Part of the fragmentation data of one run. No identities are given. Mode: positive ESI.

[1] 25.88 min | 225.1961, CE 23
mz: [58.0107,72.0608,74.0939,75.8978,101.8876,178.0394,202.0775,225.1963]
intensity: [145,137,137,121,122,141,749,999]

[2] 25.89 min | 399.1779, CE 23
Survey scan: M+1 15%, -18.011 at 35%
mz: [77.0691,102.9215,330.9201,374.9117,381.1951,399.1774]
intensity: [19,22,22,23,21,999]

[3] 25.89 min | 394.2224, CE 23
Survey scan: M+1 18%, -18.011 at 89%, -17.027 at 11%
mz: [51.9851,63.9744,88.9783,107.9987,124.9395,168.1931]
intensity: [882,884,999,999,858,874]

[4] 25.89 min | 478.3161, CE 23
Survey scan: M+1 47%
mz: [68.9506,131.9406,170.9249,228.9648,269.0783,359.0506,398.2556]
intensity: [491,485,402,999,405,394,420]

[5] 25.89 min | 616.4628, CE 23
mz: [76.9971,89.8822,95.9068,133.0858,202.0893,209.2034,260.7074,451.1572]
intensity: [510,504,430,481,999,496,416,482]

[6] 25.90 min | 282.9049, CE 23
mz: [182.9291,202.0894,228.9662]
intensity: [200,405,999]

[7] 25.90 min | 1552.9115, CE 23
mz: [173.8034,175.9860,228.9596,237.6566,254.5384,376.7489,442.2359,483.7266,744.2798]
intensity: [377,434,999,419,491,555,513,470,460]

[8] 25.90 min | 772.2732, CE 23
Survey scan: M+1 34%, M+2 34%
mz: [142.0368,189.8109,228.9591,228.9734,250.7831,371.2842,715.6152]
intensity: [521,530,999,856,562,613,569]

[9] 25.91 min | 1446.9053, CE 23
mz: [228.9707,272.9576,386.0993,446.4256,749.8467,1392.0372]
intensity: [999,861,839,975,873,897]

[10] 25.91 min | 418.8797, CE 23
mz: [50.5728,52.3630,53.3676,56.4870,60.6520,63.8354,71.2050,72.6727,73.4568,98.8619,100.3129,105.0080,107.2827,110.2270,181.3353,189.7077,198.5359,338.1569]
intensity: [805,908,791,999,957,736,862,887,938,983,802,810,781,949,908,996,766,978]

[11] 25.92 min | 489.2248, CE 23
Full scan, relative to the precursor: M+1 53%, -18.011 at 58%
mz: [83.0053,160.0444,200.9862,244.8826,400.9845,489.2261]
intensity: [60,62,71,58,73,999]

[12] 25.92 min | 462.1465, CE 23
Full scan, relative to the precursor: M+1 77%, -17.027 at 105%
mz: [70.0081,345.7244,404.6561]
intensity: [992,999,926]

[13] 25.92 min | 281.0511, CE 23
mz: [67.0447,82.8675,100.1130,176.0322,281.0512]
intensity: [341,298,281,290,999]

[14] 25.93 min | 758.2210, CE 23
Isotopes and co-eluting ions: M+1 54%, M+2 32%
mz: [149.0446,167.0558,198.9800,202.0894,221.0847,225.0431,228.9611,239.0949,281.0512,295.1032,299.0615,341.0183,355.0692,359.0275,369.1219,415.0363,429.0883,503.1072]
intensity: [86,78,56,100,184,121,68,150,380,80,999,103,317,286,89,396,508,454]

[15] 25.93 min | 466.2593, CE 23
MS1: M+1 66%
mz: [79.9060,100.1112,202.0894,234.1319,245.1153,324.6745]
intensity: [436,426,999,548,448,456]

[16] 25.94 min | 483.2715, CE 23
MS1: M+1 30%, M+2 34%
mz: [88.9785,124.9476,152.0339,199.7900]
intensity: [999,820,870,848]

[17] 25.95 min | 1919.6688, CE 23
mz: [174.2731,367.7197,778.8545,960.2769]
intensity: [892,999,927,866]

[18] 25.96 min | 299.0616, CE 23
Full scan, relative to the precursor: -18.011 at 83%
mz: [119.9708,127.8952,159.0392,189.1172,225.1273,275.0999]
intensity: [359,397,332,359,999,407]

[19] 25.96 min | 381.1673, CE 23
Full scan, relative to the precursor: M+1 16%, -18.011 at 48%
mz: [88.9784,104.9022,129.0553,183.0376,192.0107,202.0893,274.2093,377.0499,381.1669]
intensity: [60,42,45,51,45,92,50,48,999]

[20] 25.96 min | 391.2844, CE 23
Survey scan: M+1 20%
mz: [59.9684,79.0834,182.0516,202.0893,228.9707,270.8897,290.9541,353.0169]
intensity: [173,172,158,313,999,173,174,165]

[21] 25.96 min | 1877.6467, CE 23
mz: [180.1194,196.9998,205.1045,980.0666,1200.1396,1681.2168]
intensity: [792,724,739,836,999,970]

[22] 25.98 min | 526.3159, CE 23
mz: [88.9782,103.9941,107.0013,202.0893,265.1676,287.6873,458.7298,503.6551]
intensity: [513,496,535,999,577,500,536,544]

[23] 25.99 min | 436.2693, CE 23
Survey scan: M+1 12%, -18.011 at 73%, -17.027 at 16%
mz: [62.4449,67.5256,72.1724,88.0737,148.6417,152.5513,299.5824,344.7318]
intensity: [999,817,835,798,817,864,812,859]

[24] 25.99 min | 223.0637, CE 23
mz: [53.9685,63.0418,116.1465,118.9096,223.0630]
intensity: [179,184,208,188,999]

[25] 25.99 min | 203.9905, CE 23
mz: [76.8867,96.9750,188.1748,202.0658,203.9901]
intensity: [180,145,159,333,999]

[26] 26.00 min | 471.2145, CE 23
mz: [51.2888,56.3911,63.6416,78.7059,83.4823,127.1721,164.4056,195.2784,202.0893,228.9649,229.3105,320.5833,471.2150]
intensity: [137,158,140,155,135,146,123,150,248,206,163,153,999]

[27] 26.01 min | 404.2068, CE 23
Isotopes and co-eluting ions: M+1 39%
mz: [104.0453,202.0659,228.9697,243.2661,261.2816]
intensity: [174,357,999,165,196]

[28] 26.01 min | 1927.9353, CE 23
mz: [202.0892,216.0929,228.5798,228.9612,243.0573,286.2376,321.6784,824.7394]
intensity: [434,211,214,999,256,238,231,237]

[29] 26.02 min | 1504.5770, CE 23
mz: [157.4192,228.9567,228.9726,260.1836,262.3929,313.4212,325.0132,340.0277,349.9404,356.2365,962.9126,1118.1473]
intensity: [233,402,999,232,211,235,265,222,255,219,237,281]

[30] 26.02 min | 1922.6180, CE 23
mz: [154.0520,202.0892,229.3654,230.3805,306.6115,310.0630,584.1127,1104.9161,1190.0146]
intensity: [589,999,519,558,537,663,527,611,559]

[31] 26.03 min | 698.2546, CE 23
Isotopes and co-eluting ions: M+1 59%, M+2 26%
mz: [80.9673,202.0893,239.0950,270.1102,295.1046,337.2372,537.1621,554.5193,633.8945]
intensity: [483,999,456,425,555,436,526,462,554]

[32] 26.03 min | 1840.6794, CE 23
mz: [211.3213,228.9583,228.9740,279.8222,325.5279,331.7567,443.4104,885.7185]
intensity: [380,999,860,376,422,388,389,487]

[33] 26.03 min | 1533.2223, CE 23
mz: [164.2322,283.0226,364.9878,474.7127,552.3962,715.6619,986.3071,1191.3971]
intensity: [770,770,891,840,857,825,850,999]

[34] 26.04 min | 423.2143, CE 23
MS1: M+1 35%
mz: [88.8694,88.9784,147.8370,228.9635,423.2136]
intensity: [49,65,58,85,999]

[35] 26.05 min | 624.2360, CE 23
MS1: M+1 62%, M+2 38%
mz: [132.5665,154.2657,187.7897,226.0042,228.9698,478.6066]
intensity: [791,792,952,854,999,843]

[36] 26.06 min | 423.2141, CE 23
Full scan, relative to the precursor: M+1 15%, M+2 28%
mz: [61.0537,70.0399,78.0084,88.9782,89.9826,221.9447,228.9645,389.3561]
intensity: [739,752,678,638,694,750,999,783]

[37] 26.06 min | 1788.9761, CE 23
mz: [154.6317,154.8560,172.9774,174.8492,178.2247,603.3450,789.6625,986.4721,1060.0266,1160.2482,1212.8010,1421.9954,1430.2483,1508.5948]
intensity: [806,857,935,849,795,834,925,969,863,919,954,970,997,999]

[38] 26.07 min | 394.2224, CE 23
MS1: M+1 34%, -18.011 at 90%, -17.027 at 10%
mz: [164.1829,211.1835,212.8361,228.9634]
intensity: [678,733,756,999]

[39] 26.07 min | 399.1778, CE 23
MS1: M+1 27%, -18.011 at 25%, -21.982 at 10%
mz: [52.9446,134.9270,228.9717,284.9870,292.7623,329.7274,358.0308,399.1777]
intensity: [22,21,27,22,21,24,25,999]

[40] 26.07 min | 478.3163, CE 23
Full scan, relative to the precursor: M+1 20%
mz: [54.0131,86.0776,210.8094,228.9555,228.9690,242.8148,442.6902,470.3658]
intensity: [682,589,569,584,999,641,766,724]

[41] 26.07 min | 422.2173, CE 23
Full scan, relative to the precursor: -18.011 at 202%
mz: [85.9203,131.1644,135.9119,202.0894,208.8028,242.1152]
intensity: [566,664,515,999,500,524]

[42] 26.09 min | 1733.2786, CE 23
mz: [190.2615,314.9346,1075.8441]
intensity: [999,906,967]

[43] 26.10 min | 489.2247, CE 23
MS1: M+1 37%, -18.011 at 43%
mz: [72.9602,88.9781,97.1203,160.1528,240.2741,247.9684,376.8575,379.3590,400.9846,489.2249]
intensity: [55,60,57,57,56,64,56,62,86,999]

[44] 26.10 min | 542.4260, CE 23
mz: [88.9781,140.0188,202.0893,203.0829,224.0655,228.9629,324.8625]
intensity: [423,462,781,999,492,908,438]

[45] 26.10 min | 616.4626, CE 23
mz: [65.9535,97.9226,174.1104,196.1506,202.0892,216.1073,228.9706,456.1979]
intensity: [233,224,232,239,368,255,999,236]

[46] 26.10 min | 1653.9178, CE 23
mz: [161.0191,161.7746,184.2256,193.9025,202.0778,213.2122,645.6041,868.3320,1173.3298,1455.2009,1557.0167]
intensity: [191,187,201,202,999,234,205,231,240,248,217]

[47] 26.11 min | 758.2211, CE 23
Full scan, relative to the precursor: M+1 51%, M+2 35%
mz: [149.0444,167.0554,202.0780,221.0847,225.0432,228.9604,228.9731,239.0955,281.0512,295.1030,299.0619,341.0180,355.0704,359.0293,415.0371,429.0888,503.1071,677.3268]
intensity: [104,107,281,201,120,80,87,194,450,126,999,152,503,385,496,635,612,64]

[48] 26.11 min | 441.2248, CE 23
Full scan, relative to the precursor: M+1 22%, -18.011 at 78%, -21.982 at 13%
mz: [60.0106,87.9533,146.9105,148.1219,202.0782,228.9644,249.7782,276.0836,329.0396,389.3021,441.2245]
intensity: [36,38,33,35,214,38,38,32,38,37,999]

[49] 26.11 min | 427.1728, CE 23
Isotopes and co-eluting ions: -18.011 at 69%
mz: [80.8797,202.0776,217.8426,228.9677,329.8544,334.6602,427.1729]
intensity: [177,999,156,226,168,171,800]

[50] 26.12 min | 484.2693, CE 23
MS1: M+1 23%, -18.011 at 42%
mz: [86.9867,144.1027,202.0779,220.1753,228.9680,409.8654,426.0302,484.2755]
intensity: [124,133,999,132,147,121,114,338]

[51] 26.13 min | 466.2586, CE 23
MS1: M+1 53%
mz: [137.0628,202.0775,207.7635,228.9699,299.1225,353.3912]
intensity: [173,999,171,913,174,178]

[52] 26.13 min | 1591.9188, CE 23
mz: [153.0529,153.1980,156.9516,202.0779,280.7005,340.2319,679.0592]
intensity: [370,336,346,999,374,397,367]

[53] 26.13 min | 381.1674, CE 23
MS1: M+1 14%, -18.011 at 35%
mz: [80.0865,101.9782,104.8810,116.9219,202.0782,203.0832,233.0709,266.0516,381.1675]
intensity: [57,55,49,57,195,58,60,58,999]

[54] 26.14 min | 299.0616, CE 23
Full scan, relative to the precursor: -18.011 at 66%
mz: [167.1490,168.1023,174.0083,202.0776,225.1281,228.9695]
intensity: [192,169,166,999,351,258]

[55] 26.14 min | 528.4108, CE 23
mz: [69.0876,74.9260,79.0226,202.0780,228.9684,424.8432,432.8158,454.4442]
intensity: [184,156,177,999,215,160,165,171]

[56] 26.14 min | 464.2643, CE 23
mz: [50.9113,72.9499,85.8878,202.0774,203.0837,426.7655]
intensity: [195,176,193,999,214,199]

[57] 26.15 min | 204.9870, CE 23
mz: [54.0248,88.9784,204.9868]
intensity: [146,189,999]

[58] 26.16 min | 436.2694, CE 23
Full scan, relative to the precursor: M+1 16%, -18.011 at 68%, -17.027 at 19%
mz: [87.0341,88.9783,126.9874,153.1547,334.0020]
intensity: [724,999,708,649,849]

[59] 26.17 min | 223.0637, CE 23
mz: [52.1316,60.1156,62.3555,77.6150,86.2043,93.7994,119.8110,120.8104,121.3044,178.7459,223.0640]
intensity: [167,191,145,159,148,149,169,163,177,147,999]

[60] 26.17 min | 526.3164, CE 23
mz: [60.0345,60.0381,82.0596,85.0770,101.0244,141.9840,146.8477,255.0745,306.0282]
intensity: [741,824,769,923,825,795,875,999,926]

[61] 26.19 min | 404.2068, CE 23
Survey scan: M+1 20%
mz: [56.0048,131.0359,166.8288,187.7760,228.9641,281.0920,366.1500]
intensity: [688,621,584,763,999,611,586]

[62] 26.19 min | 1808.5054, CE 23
mz: [322.2133,476.3573,1631.1365]
intensity: [764,714,999]

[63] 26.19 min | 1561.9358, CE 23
mz: [157.8850,228.9677,238.7377,318.8612,529.1571,529.9312,827.4451,840.8905,956.3793,981.4765,1362.1078]
intensity: [742,874,816,827,781,930,841,999,977,990,925]

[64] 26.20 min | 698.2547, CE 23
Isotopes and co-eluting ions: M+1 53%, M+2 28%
mz: [152.8967,178.1357,323.0053,336.6989,388.4622,471.4688,561.9075]
intensity: [941,862,969,969,923,852,999]

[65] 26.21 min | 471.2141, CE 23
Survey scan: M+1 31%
mz: [202.0894,228.9576,260.7191,326.6679,362.9965,414.2477,471.2142]
intensity: [247,122,135,136,129,123,999]

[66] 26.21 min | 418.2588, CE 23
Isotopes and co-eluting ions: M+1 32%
mz: [51.0243,58.0024,60.9556,68.9929,106.9933,155.9144,228.9687]
intensity: [955,692,733,831,760,787,999]

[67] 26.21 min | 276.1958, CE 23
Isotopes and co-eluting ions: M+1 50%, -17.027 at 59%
mz: [201.7762,203.2605,232.7904,234.1862,276.1961]
intensity: [421,434,457,622,999]

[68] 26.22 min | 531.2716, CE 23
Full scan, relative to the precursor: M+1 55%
mz: [71.0806,155.9040,194.9884,202.0894,371.3423,531.2727]
intensity: [236,260,214,469,256,999]

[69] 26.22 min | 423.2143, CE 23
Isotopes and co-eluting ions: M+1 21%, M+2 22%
mz: [51.9839,99.1135,105.1304,108.8794,228.9633,248.1968]
intensity: [902,999,948,861,995,923]

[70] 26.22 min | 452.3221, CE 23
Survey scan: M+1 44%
mz: [54.0786,162.8003,233.0933,255.9087]
intensity: [929,999,907,893]

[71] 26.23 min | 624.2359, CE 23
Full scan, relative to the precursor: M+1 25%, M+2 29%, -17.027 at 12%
mz: [82.0372,228.9659,271.0019,327.0970]
intensity: [328,999,274,323]

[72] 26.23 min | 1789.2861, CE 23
mz: [197.5732,202.0893,268.0875,272.8344,290.5727,307.1930,340.6257,410.6663,476.4844,479.8642,529.3961,554.1205,854.9340,1135.3551]
intensity: [543,999,559,553,622,521,539,633,628,546,566,531,664,666]

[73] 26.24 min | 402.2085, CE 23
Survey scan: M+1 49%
mz: [94.1203,103.1053,360.7603,390.7494]
intensity: [999,813,929,982]

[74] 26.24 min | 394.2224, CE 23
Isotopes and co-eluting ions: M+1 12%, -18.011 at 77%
mz: [59.0033,101.0047,228.9693,306.9183]
intensity: [775,741,999,830]

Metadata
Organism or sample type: Homo sapiens
Acquired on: Thermo Orbitrap Exploris 240
Study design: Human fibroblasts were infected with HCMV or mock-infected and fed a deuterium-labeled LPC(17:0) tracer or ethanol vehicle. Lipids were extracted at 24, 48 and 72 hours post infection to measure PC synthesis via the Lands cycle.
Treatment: mock infection
Time: 72 hours post infection
Strain: HFF-hTERT fibroblasts
Material: cultured fibroblast cells
Run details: infection status: Uninfected
Title: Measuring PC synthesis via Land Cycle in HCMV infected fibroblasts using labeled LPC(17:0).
